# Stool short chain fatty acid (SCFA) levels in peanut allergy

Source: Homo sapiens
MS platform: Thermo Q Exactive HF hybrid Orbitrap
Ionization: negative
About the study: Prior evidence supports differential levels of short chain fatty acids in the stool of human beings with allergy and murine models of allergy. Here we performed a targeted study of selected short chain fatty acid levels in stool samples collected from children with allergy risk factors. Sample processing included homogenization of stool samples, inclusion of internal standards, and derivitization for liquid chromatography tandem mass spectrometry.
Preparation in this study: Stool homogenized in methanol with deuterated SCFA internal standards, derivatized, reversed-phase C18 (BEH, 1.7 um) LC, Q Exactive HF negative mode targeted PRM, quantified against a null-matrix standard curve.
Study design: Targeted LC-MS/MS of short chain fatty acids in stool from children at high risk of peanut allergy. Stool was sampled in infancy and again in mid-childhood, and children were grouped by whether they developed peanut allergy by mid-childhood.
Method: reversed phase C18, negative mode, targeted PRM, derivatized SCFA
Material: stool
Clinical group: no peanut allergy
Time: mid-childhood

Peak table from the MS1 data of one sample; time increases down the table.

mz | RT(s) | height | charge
253.9036 | 621 | 5.4e3 | -
395.1783 | 621 | 5.3e3 | -
213.1493 | 621 | 2.3e4 | -
269.1396 | 621 | 1.1e4 | -
210.9832 | 621 | 6.9e3 | -
357.1557 | 622 | 1.4e4 | -
281.1372 | 622 | 8.2e3 | -
180.9295 | 622 | 6.2e3 | -
204.9562 | 622 | 5.6e3 | -
287.2230 | 622 | 8.0e3 | -
459.1345 | 622 | 1.7e4 | 1
174.9143 | 622 | 1.2e4 | -
297.0633 | 622 | 1.1e4 | -
171.8311 | 622 | 1.1e4 | -
235.8620 | 622 | 8.3e3 | -
414.1537 | 622 | 5.2e3 | -
387.1349 | 622 | 1.7e4 | -
425.1641 | 622 | 1.6e4 | -
455.1226 | 622 | 9.7e3 | -
336.8562 | 622 | 5.3e3 | -
234.1580 | 623 | 6.8e3 | -
229.9008 | 623 | 5.6e3 | -
275.9062 | 623 | 5.2e3 | -
221.0817 | 623 | 5.0e3 | -
239.1287 | 623 | 7.1e3 | -
315.1604 | 623 | 1.3e4 | -
267.1062 | 623 | 8.5e3 | -
370.1414 | 623 | 6.8e3 | -
288.9535 | 623 | 6.3e3 | -
353.1430 | 624 | 1.3e4 | -
153.9324 | 624 | 5.0e3 | -
325.0768 | 624 | 1.0e4 | -
297.0593 | 624 | 6.3e3 | -
382.8617 | 624 | 5.1e3 | -
324.9428 | 624 | 5.1e3 | -
215.1650 | 624 | 1.2e4 | -
361.1661 | 624 | 8.3e3 | -
266.9103 | 624 | 6.5e3 | -
327.2178 | 624 | 6.3e3 | -
356.9242 | 624 | 5.3e3 | -
310.1567 | 624 | 5.0e3 | -
215.0510 | 624 | 1.5e4 | -
315.8335 | 624 | 7.3e3 | -
190.0140 | 624 | 5.7e3 | -
339.1815 | 625 | 7.4e3 | -
261.1889 | 625 | 5.1e3 | -
171.8313 | 625 | 8.9e3 | -
250.0469 | 625 | 7.5e3 | -
325.2894 | 625 | 1.7e4 | -
476.2074 | 625 | 1.2e4 | -
200.1288 | 625 | 5.5e3 | -
387.1148 | 625 | 5.4e3 | -
371.1900 | 626 | 2.4e4 | 1
379.0800 | 626 | 1.1e4 | -
217.1442 | 626 | 5.9e3 | -
324.9428 | 626 | 5.9e3 | -
219.8451 | 626 | 5.1e3 | -
339.1274 | 626 | 7.4e3 | -
369.1743 | 626 | 6.3e3 | -
274.8858 | 626 | 6.1e3 | -
203.0560 | 626 | 5.1e3 | -
243.9560 | 626 | 5.0e3 | -
363.8696 | 626 | 6.3e3 | -
156.0657 | 626 | 5.0e3 | -
230.9087 | 626 | 5.0e3 | -
409.1461 | 627 | 6.1e3 | -
285.2073 | 627 | 5.2e3 | -
297.2463 | 627 | 7.3e3 | -
379.9222 | 627 | 5.7e3 | -
225.9154 | 627 | 5.4e3 | -
282.9536 | 627 | 5.0e3 | -
325.2915 | 627 | 1.3e4 | -
275.9062 | 627 | 7.4e3 | -
156.8945 | 627 | 6.7e3 | -
358.8611 | 627 | 5.1e3 | -
199.1335 | 627 | 8.1e3 | -
377.2732 | 627 | 5.2e3 | -
225.1494 | 627 | 5.1e3 | -
321.9042 | 628 | 6.8e3 | -
315.8335 | 628 | 6.2e3 | -
269.1396 | 628 | 6.1e3 | -
324.9428 | 628 | 5.1e3 | -
337.1846 | 628 | 4.9e3 | -
174.9141 | 628 | 1.1e4 | -
235.8614 | 628 | 8.4e3 | -
213.0224 | 628 | 6.8e3 | -
327.2178 | 628 | 8.3e3 | -
432.8655 | 628 | 6.9e3 | -
282.9365 | 628 | 5.5e3 | -
222.9108 | 628 | 5.4e3 | -
299.1866 | 629 | 1.4e4 | -
358.1779 | 629 | 8.3e3 | -
248.8999 | 629 | 7.1e3 | -
397.2234 | 629 | 7.3e3 | -
264.9094 | 629 | 5.7e3 | -
204.9562 | 629 | 5.6e3 | -
377.1407 | 629 | 5.0e3 | -
334.1208 | 629 | 2.2e4 | 1
385.1695 | 629 | 1.4e4 | -
438.2151 | 629 | 7.6e3 | -
351.2180 | 629 | 5.4e3 | -
299.1602 | 630 | 1.6e4 | -
320.8712 | 630 | 5.8e3 | -
288.9535 | 630 | 5.5e3 | -
319.1554 | 630 | 2.2e4 | -
221.0816 | 630 | 1.0e4 | -
283.1553 | 630 | 7.3e3 | -
172.8296 | 630 | 5.9e3 | -
184.8950 | 630 | 5.2e3 | -
447.1274 | 630 | 1.1e4 | -
397.1164 | 630 | 5.5e3 | -
325.0800 | 630 | 1.8e4 | 1
180.9293 | 630 | 6.7e3 | -
171.8309 | 630 | 6.3e3 | -
259.8163 | 631 | 5.0e3 | -
257.1395 | 631 | 6.1e3 | -
458.8621 | 631 | 5.5e3 | -
292.8706 | 631 | 5.0e3 | -
299.1290 | 631 | 1.1e4 | -
372.1935 | 631 | 5.4e3 | -
200.1287 | 632 | 5.7e3 | -
434.1316 | 632 | 5.3e3 | -
297.2441 | 632 | 8.2e3 | -
461.1234 | 632 | 5.2e3 | -
287.2230 | 632 | 9.9e3 | -
392.8699 | 632 | 5.9e3 | -
371.1901 | 633 | 2.5e4 | -
265.0308 | 633 | 7.0e3 | -
349.1659 | 633 | 6.1e3 | -
180.9229 | 633 | 5.5e3 | -
393.1359 | 633 | 2.4e4 | 1
359.1715 | 633 | 1.2e4 | -
339.9086 | 633 | 6.1e3 | -
324.9428 | 634 | 6.2e3 | -
437.8489 | 634 | 5.4e3 | -
207.0507 | 634 | 5.2e3 | -
257.1759 | 634 | 5.0e3 | -
295.8820 | 634 | 4.9e3 | -
315.1547 | 634 | 1.6e4 | -
171.8312 | 634 | 1.0e4 | -
476.0815 | 634 | 6.5e3 | -
286.9700 | 634 | 5.9e3 | -
153.9324 | 634 | 5.6e3 | -
367.9068 | 634 | 5.0e3 | -
373.1037 | 634 | 7.1e3 | -
371.1068 | 634 | 1.9e4 | -
174.9143 | 634 | 1.1e4 | -
413.0736 | 634 | 6.2e3 | -
180.9295 | 634 | 5.9e3 | -
443.1063 | 635 | 1.2e4 | -
398.1257 | 635 | 9.5e3 | -
439.0944 | 635 | 8.6e3 | -
254.9057 | 635 | 6.9e3 | -
194.9053 | 635 | 6.1e3 | -
477.1545 | 635 | 6.0e3 | -
266.9102 | 635 | 5.9e3 | -
488.8291 | 635 | 5.6e3 | -
425.1626 | 635 | 5.2e3 | -
288.9007 | 635 | 5.2e3 | -
285.2074 | 635 | 5.1e3 | -
257.1031 | 635 | 7.1e3 | -
441.1270 | 635 | 5.2e3 | -
222.9109 | 635 | 4.9e3 | -
168.9482 | 636 | 6.2e3 | -
385.9393 | 636 | 6.0e3 | -
336.8562 | 636 | 5.0e3 | -
291.2005 | 636 | 5.4e3 | -
325.2885 | 636 | 2.1e4 | 1
174.9962 | 636 | 1.2e4 | -
215.1649 | 636 | 1.1e4 | -
421.2271 | 636 | 5.9e3 | -
355.1224 | 636 | 5.5e3 | -
337.2023 | 636 | 5.5e3 | -
493.1612 | 636 | 1.3e4 | -
305.2159 | 636 | 6.9e3 | -
227.0382 | 637 | 5.7e3 | -
294.8853 | 637 | 5.4e3 | -
204.9562 | 637 | 5.2e3 | -
473.1154 | 637 | 6.6e3 | -
305.9179 | 637 | 8.3e3 | -
411.8551 | 637 | 5.7e3 | -
419.0763 | 638 | 1.1e4 | -
368.0787 | 638 | 7.1e3 | -
225.9154 | 638 | 4.9e3 | -
285.0970 | 638 | 2.3e4 | -
392.8701 | 638 | 5.0e3 | -
351.1241 | 639 | 2.5e4 | 1
270.0887 | 639 | 1.9e4 | -
325.2917 | 639 | 1.3e4 | -
174.9977 | 639 | 8.8e3 | -
250.1198 | 639 | 8.4e3 | -
341.0599 | 639 | 6.1e3 | -
327.2178 | 639 | 5.7e3 | -
387.1148 | 639 | 5.2e3 | -
203.0560 | 639 | 5.0e3 | -
305.1187 | 639 | 1.4e4 | -
372.1759 | 639 | 1.1e4 | -
341.1604 | 639 | 5.2e3 | -
171.8312 | 639 | 1.0e4 | -
292.9871 | 639 | 7.9e3 | -
